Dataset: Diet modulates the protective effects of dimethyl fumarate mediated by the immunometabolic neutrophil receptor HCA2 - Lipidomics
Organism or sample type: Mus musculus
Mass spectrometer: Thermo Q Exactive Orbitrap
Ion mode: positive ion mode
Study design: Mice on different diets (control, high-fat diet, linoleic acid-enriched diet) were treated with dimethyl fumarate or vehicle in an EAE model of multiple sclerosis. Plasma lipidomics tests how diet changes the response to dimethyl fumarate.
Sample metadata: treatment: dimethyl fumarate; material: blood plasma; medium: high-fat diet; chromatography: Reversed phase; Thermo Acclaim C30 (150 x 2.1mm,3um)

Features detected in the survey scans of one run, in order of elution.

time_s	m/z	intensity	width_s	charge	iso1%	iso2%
876	313.273	6.7e5	13	-	-	-
876	1030.684	6.0e5	13	1	59	-
876	752.557	4.3e5	13	1	54	-
876	693.543	3.9e5	22	1	63	-
876	774.541	2.7e5	12	-	-	-
876	1472.917	2.1e5	13	-	-	-
880	667.527	6.4e6	12	1	47	-
880	1212.034	2.6e6	12	-	-	-
880	828.587	2.2e6	12	1	55	-
880	339.289	2.0e6	16	1	24	-
880	662.571	1.9e6	16	1	46	-
880	665.586	1.5e6	16	-	-	-
880	850.572	1.4e6	12	1	52	-
880	633.485	9.8e5	12	-	-	-
880	617.583	9.6e5	16	1	42	-
880	854.661	6.8e5	16	-	-	-
880	918.557	5.8e5	12	1	49	-
880	972.732	4.1e5	20	-	-	-
880	838.591	3.9e5	16	1	44	-
880	809.619	3.0e5	9	-	-	-
883	638.572	1.0e7	13	1	46	11
883	1238.050	4.9e6	9	-	-	-
883	719.558	1.1e6	9	-	-	-
883	770.603	8.9e5	29	1	44	-
883	864.607	2.8e5	19	-	-	-
886	872.650	2.8e6	16	1	50	-
886	796.618	2.8e6	19	1	44	-
886	802.572	2.5e6	17	1	52	-
886	794.642	1.9e6	40	-	-	-
886	820.618	7.6e5	20	-	-	-
886	1107.615	7.2e5	30	-	-	-
886	914.620	7.0e5	27	-	-	-
886	893.682	3.0e5	10	-	-	-
889	846.632	8.4e6	21	1	52	-
889	1456.202	5.2e6	11	1	112	56
889	1593.266	3.8e6	11	1	108	69
889	798.636	3.3e6	20	-	-	-
889	828.643	2.9e6	20	1	60	16
889	971.640	2.7e6	23	1	59	14
889	1039.627	1.4e6	21	1	51	-
889	920.642	1.2e6	21	1	57	-
889	1617.251	1.2e6	11	-	-	-
889	917.669	1.1e6	21	1	40	-
889	718.609	7.9e5	21	1	36	-
889	1717.836	5.2e5	14	-	-	-
889	985.657	4.6e5	28	-	-	-
889	988.630	4.5e5	21	-	-	-
889	829.680	3.1e5	24	-	-	-
893	876.682	1.1e7	18	1	60	17
893	1242.002	8.6e6	14	2	147	-
893	1276.498	5.4e6	14	-	-	-
893	962.718	5.1e6	21	1	75	22
893	1717.332	4.9e6	14	-	-	-
893	851.637	3.3e6	18	1	68	23
893	1659.307	3.3e6	14	1	97	58
893	836.165	3.3e6	18	-	-	-
893	744.625	2.8e6	23	1	53	-
893	1637.328	2.5e6	14	1	123	-
893	1579.125	1.9e6	14	-	-	-
893	1310.993	1.7e6	14	-	-	-
893	776.591	1.3e6	18	1	63	-
893	1635.319	1.2e6	18	1	68	-
893	795.675	1.2e6	18	1	63	-
893	1344.484	1.1e6	14	-	-	-
893	872.731	1.0e6	18	-	-	-
893	1247.487	7.2e5	14	-	-	-
893	1619.277	7.1e5	21	-	-	-
893	1639.233	6.0e5	17	-	-	-
893	1378.478	6.0e5	14	-	-	-
893	904.153	5.4e5	14	-	-	-
893	1270.980	5.3e5	24	-	-	-
893	897.634	4.8e5	14	-	-	-
893	1306.480	3.4e5	20	-	-	-
897	732.589	3.0e6	17	1	53	-
897	1182.775	1.7e6	14	2	72	-
897	1577.620	1.7e6	14	-	-	-
897	1589.114	1.5e6	14	-	-	-
897	898.665	1.4e6	23	1	51	-
897	591.570	1.4e6	21	1	41	-
897	835.598	1.0e6	23	-	-	-
897	893.621	8.4e5	21	-	-	-
897	1468.918	8.2e5	11	-	-	-
897	775.935	7.4e5	21	-	-	-
897	970.724	6.0e5	23	1	58	-
897	1108.617	3.9e5	30	-	-	-
897	795.609	2.8e5	36	-	-	-
900	808.621	1.9e6	23	-	-	-
900	1482.215	1.3e6	17	1	111	-
900	585.429	1.1e6	10	-	-	-
900	667.602	7.3e5	17	-	-	-
900	1603.311	6.7e5	19	1	108	-
900	754.570	5.8e5	18	-	-	-
900	429.372	4.2e5	37	-	-	-
900	766.608	3.5e5	30	-	-	-
904	838.628	4.8e6	22	1	48	-
904	994.724	2.2e6	9	1	83	-
904	669.542	1.7e6	13	-	-	-
904	1625.290	1.7e6	21	1	89	-
904	1229.500	1.2e6	20	-	-	-
904	664.587	1.1e6	9	-	-	-
